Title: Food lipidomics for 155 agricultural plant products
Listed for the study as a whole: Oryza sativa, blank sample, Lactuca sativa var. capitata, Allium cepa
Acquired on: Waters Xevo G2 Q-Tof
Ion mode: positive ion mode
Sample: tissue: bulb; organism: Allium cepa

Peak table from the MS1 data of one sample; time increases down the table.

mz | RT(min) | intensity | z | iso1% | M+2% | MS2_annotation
848.769 | 8.46 | 1.2e4 | 1 | 65 | 17 | TG 50:2, C53H98O6 [M+NH4]+
889.797 | 8.46 | 1.9e3 | - | - | - |
874.786 | 8.52 | 6.1e4 | 1 | 61 | 19 | TG 52:3, C55H100O6 [M+NH4]+
915.813 | 8.52 | 6.3e3 | - | - | - |
895.723 | 8.52 | 1.5e3 | - | - | - |
916.821 | 8.53 | 6.8e3 | 1 | 32 | 9 |
990.859 | 8.53 | 1.1e3 | 1 | 77 | - |
879.746 | 8.53 | 3.3e3 | 1 | 49 | - |
900.802 | 8.58 | 4.0e4 | 1 | 63 | 21 |
941.831 | 8.58 | 4.9e3 | 1 | 74 | 28 |
905.754 | 8.59 | 2.3e3 | 1 | 52 | 16 |
862.788 | 8.66 | 2.7e3 | 1 | 62 | - |
391.281 | 8.66 | 1.5e3 | - | - | - |
926.818 | 8.66 | 5.6e3 | 1 | 71 | 28 |
967.847 | 8.67 | 1.2e3 | 1 | 89 | - |
170.126 | 8.67 | 1.0e3 | - | - | - |
888.806 | 8.69 | 3.3e3 | - | - | - |
890.809 | 8.70 | 1.2e3 | - | - | - |
863.783 | 8.71 | 1.2e3 | - | - | - |
950.849 | 8.72 | 1.0e3 | - | - | - |
888.801 | 8.73 | 4.7e3 | 1 | 58 | - |
824.769 | 8.75 | 1.8e3 | 1 | 78 | - |
149.932 | 8.77 | 1.3e3 | - | - | - |
149.023 | 8.77 | 1.0e3 | - | - | - |
891.813 | 8.78 | 1.8e3 | - | - | - |
190.958 | 8.79 | 1.1e3 | - | - | - |
850.784 | 8.80 | 6.4e3 | 1 | 72 | 21 |
876.791 | 8.80 | 2.5e3 | - | - | - | C55H106NO6+
876.799 | 8.85 | 1.6e4 | 1 | 60 | 18 | TG 52:2, C55H102O6 [M+NH4]+
917.831 | 8.86 | 2.5e3 | 1 | 91 | 33 |
943.847 | 8.91 | 1.7e3 | - | - | - |
902.816 | 8.92 | 1.0e4 | - | - | - | TG 54:3, C57H104O6 [M+NH4]+
147.931 | 8.93 | 1.0e3 | - | - | - |
903.819 | 8.94 | 6.5e3 | 1 | 34 | - |
943.838 | 8.94 | 1.6e3 | - | - | - |
188.960 | 8.94 | 1.1e3 | - | - | - |
944.844 | 8.96 | 1.4e3 | - | - | - |
666.616 | 8.97 | 1.6e3 | - | - | - |
369.351 | 8.98 | 1.5e3 | - | - | - |
692.636 | 9.01 | 1.5e3 | - | - | - |
170.129 | 9.01 | 1.1e3 | - | - | - |
928.831 | 9.02 | 5.0e3 | 1 | 87 | - |
969.856 | 9.02 | 1.0e3 | - | - | - |
692.629 | 9.05 | 1.5e3 | 1 | 45 | - |
149.934 | 9.05 | 1.0e3 | - | - | - |
170.132 | 9.07 | 1.1e3 | 1 | 10 | - |
929.841 | 9.08 | 1.8e3 | - | - | - |
409.382 | 9.09 | 2.5e3 | 1 | 36 | - |
391.284 | 9.09 | 2.0e3 | - | - | - |
706.647 | 9.09 | 1.8e3 | 1 | 52 | 17 |
409.385 | 9.10 | 2.7e3 | - | - | - |
410.390 | 9.11 | 1.0e3 | - | - | - |
409.381 | 9.14 | 1.8e3 | - | - | - |
149.931 | 9.15 | 1.1e3 | - | - | - |
680.630 | 9.20 | 1.1e3 | - | - | - |
852.801 | 9.22 | 1.7e3 | 1 | 64 | - |
680.635 | 9.24 | 1.0e3 | - | - | - |
149.933 | 9.27 | 1.2e3 | - | - | - |
170.132 | 9.28 | 1.3e3 | - | - | - |
188.959 | 9.31 | 9.9e2 | - | - | - |
905.830 | 9.31 | 1.5e3 | - | - | - |
688.489 | 9.31 | 1.2e3 | - | - | - |
904.832 | 9.33 | 2.2e3 | 1 | 40 | 32 |
170.130 | 9.34 | 1.2e3 | - | - | - |
694.647 | 9.37 | 1.2e4 | 1 | 52 | 15 | C47H84NO2+
397.383 | 9.37 | 1.1e4 | 1 | 32 | - |
1371.253 | 9.37 | 1.2e3 | - | - | - |
1372.274 | 9.40 | 1.1e3 | 1 | 62 | - |
830.774 | 9.43 | 2.0e3 | - | - | - |
931.858 | 9.43 | 1.8e3 | - | - | - |
956.876 | 9.44 | 1.2e3 | - | - | - |
930.847 | 9.45 | 3.2e3 | 1 | 54 | - |
688.480 | 9.45 | 1.1e3 | - | - | - |
956.857 | 9.46 | 1.0e3 | 1 | 69 | - |
147.931 | 9.46 | 1.2e3 | - | - | - |
956.865 | 9.47 | 1.2e3 | 1 | 56 | - |
391.280 | 9.51 | 1.3e3 | - | - | - |
190.958 | 9.55 | 1.1e3 | - | - | - |
688.493 | 9.57 | 1.0e3 | - | - | - |
409.382 | 9.57 | 1.3e3 | 1 | 45 | - |
956.863 | 9.59 | 2.7e3 | 1 | 73 | 25 |
688.482 | 9.65 | 1.2e3 | - | - | - |
880.831 | 9.68 | 2.8e3 | - | - | - |
170.129 | 9.68 | 1.2e3 | - | - | - |
881.834 | 9.73 | 1.7e3 | - | - | - |
170.129 | 9.74 | 1.3e3 | - | - | - |
391.284 | 9.80 | 1.8e3 | - | - | - |
149.024 | 9.81 | 1.3e3 | - | - | - |
397.381 | 9.87 | 3.4e3 | - | - | - |
696.665 | 9.87 | 1.7e3 | - | - | - |
147.932 | 9.88 | 1.2e3 | - | - | - |
1056.983 | 9.91 | 3.3e3 | - | - | - |
688.492 | 9.94 | 1.1e3 | - | - | - |
149.931 | 9.94 | 1.0e3 | - | - | - |
190.957 | 9.94 | 9.9e2 | - | - | - |
959.884 | 9.94 | 2.8e3 | - | - | - |
170.129 | 9.99 | 1.2e3 | - | - | - |
170.126 | 10.03 | 1.1e3 | 1 | 14 | - |
1059.009 | 10.05 | 1.3e3 | - | - | - |
984.896 | 10.07 | 1.5e3 | 1 | 69 | - |
1060.001 | 10.10 | 1.3e3 | - | - | - |
149.931 | 10.12 | 1.2e3 | - | - | - |
149.024 | 10.17 | 1.0e3 | - | - | - |
908.864 | 10.18 | 1.7e3 | - | - | - |
950.829 | 10.22 | 1.4e3 | 1 | 69 | 22 |
188.959 | 10.29 | 1.1e3 | - | - | - |
147.934 | 10.30 | 1.1e3 | - | - | - |
170.129 | 10.36 | 1.0e3 | - | - | - |
188.960 | 10.39 | 1.0e3 | - | - | - |
190.958 | 10.40 | 1.1e3 | - | - | - |
170.132 | 10.41 | 1.3e3 | - | - | - |
986.896 | 10.43 | 1.4e3 | - | - | - |
149.933 | 10.43 | 1.3e3 | - | - | - |
987.913 | 10.43 | 1.2e3 | 1 | 48 | - |
170.129 | 10.45 | 1.0e3 | - | - | - |
147.933 | 10.46 | 1.2e3 | - | - | - |
391.284 | 10.54 | 1.8e3 | - | - | - |
1213.929 | 10.54 | 1.2e3 | - | - | - |
1213.910 | 10.55 | 1.2e3 | - | - | - |
1125.048 | 10.56 | 6.7e3 | 1 | 97 | - |
1215.924 | 10.57 | 1.7e3 | - | - | - |
1214.926 | 10.57 | 1.1e3 | - | - | - |
188.960 | 10.60 | 1.0e3 | - | - | - |
149.025 | 10.64 | 1.4e3 | - | - | - |
149.932 | 10.69 | 1.4e3 | - | - | - |
1128.070 | 10.70 | 2.4e3 | - | - | - |
170.130 | 10.70 | 1.4e3 | - | - | - |
1217.937 | 10.70 | 1.1e3 | - | - | - |
188.961 | 10.80 | 1.0e3 | - | - | - |
147.933 | 10.80 | 1.0e3 | - | - | - |
688.492 | 10.93 | 1.2e3 | - | - | - |
391.285 | 11.01 | 1.6e3 | - | - | - |
688.476 | 11.01 | 1.3e3 | - | - | - |
170.129 | 11.05 | 1.4e3 | - | - | - |
147.932 | 11.07 | 1.2e3 | - | - | - |
391.282 | 11.15 | 1.9e3 | - | - | - |
1194.133 | 11.18 | 1.5e3 | - | - | - |
149.932 | 11.20 | 1.0e3 | - | - | - |
1195.121 | 11.21 | 1.5e3 | - | - | - |
190.958 | 11.23 | 1.0e3 | - | - | - |
1193.113 | 11.25 | 4.5e3 | 1 | 88 | - |
391.284 | 11.25 | 1.9e3 | - | - | - |
170.129 | 11.26 | 1.3e3 | - | - | - |
1195.148 | 11.28 | 1.0e3 | - | - | - |
188.960 | 11.29 | 1.0e3 | - | - | - |
188.957 | 11.32 | 1.2e3 | - | - | - |
149.024 | 11.35 | 1.0e3 | - | - | - |
170.127 | 11.38 | 1.2e3 | - | - | - |
147.931 | 11.41 | 1.1e3 | - | - | - |
149.931 | 11.47 | 1.2e3 | - | - | - |
391.284 | 11.50 | 1.8e3 | - | - | - |
190.955 | 11.51 | 1.2e3 | - | - | - |
149.024 | 11.58 | 1.2e3 | - | - | - |
688.479 | 11.66 | 1.0e3 | - | - | - |
170.129 | 11.78 | 1.2e3 | - | - | - |
188.959 | 11.78 | 1.1e3 | - | - | - |
147.930 | 11.80 | 1.1e3 | - | - | - |
391.283 | 11.82 | 1.6e3 | - | - | - |
391.288 | 11.88 | 1.3e3 | - | - | - |
147.929 | 11.88 | 1.1e3 | - | - | - |
391.284 | 11.98 | 2.0e3 | - | - | - |
170.129 | 11.99 | 1.1e3 | - | - | - |
149.024 | 12.03 | 1.1e3 | - | - | - |
391.282 | 12.05 | 1.4e3 | - | - | - |
391.287 | 12.07 | 1.6e3 | - | - | - |
391.282 | 12.10 | 1.8e3 | - | - | - |
149.932 | 12.12 | 1.2e3 | - | - | - |
391.285 | 12.15 | 2.1e3 | - | - | - |
149.931 | 12.22 | 1.1e3 | - | - | - |
190.958 | 12.26 | 9.9e2 | - | - | - |
170.129 | 12.27 | 1.3e3 | 1 | 12 | - |
170.132 | 12.30 | 1.2e3 | - | - | - |
391.283 | 12.41 | 1.8e3 | - | - | - |
147.933 | 12.44 | 1.2e3 | - | - | - |
188.958 | 12.45 | 1.1e3 | - | - | - |
149.932 | 12.55 | 1.1e3 | - | - | - |
391.284 | 12.57 | 1.7e3 | - | - | - |
149.930 | 12.57 | 1.1e3 | - | - | - |
147.932 | 12.58 | 1.2e3 | - | - | - |
170.127 | 12.70 | 1.5e3 | - | - | - |
688.490 | 12.78 | 1.4e3 | - | - | - |
190.958 | 12.80 | 1.0e3 | - | - | - |
147.932 | 12.82 | 1.1e3 | - | - | - |
188.959 | 12.83 | 1.0e3 | 1 | 7 | - |
688.480 | 12.83 | 1.1e3 | - | - | - |
688.492 | 12.85 | 1.2e3 | - | - | - |
688.511 | 12.86 | 1.1e3 | - | - | - |
190.959 | 12.89 | 1.0e3 | - | - | - |
149.932 | 13.13 | 1.1e3 | - | - | - |
144.982 | 13.35 | 4.4e3 | - | - | - |
146.981 | 13.39 | 2.1e3 | - | - | - |
146.977 | 13.52 | 1.8e3 | 1 | 8 | - |
149.931 | 13.52 | 1.2e3 | - | - | - |
188.957 | 13.65 | 1.1e3 | - | - | - |
146.983 | 13.85 | 1.4e3 | 1 | 9 | - |
146.981 | 14.42 | 1.0e3 | - | - | - |
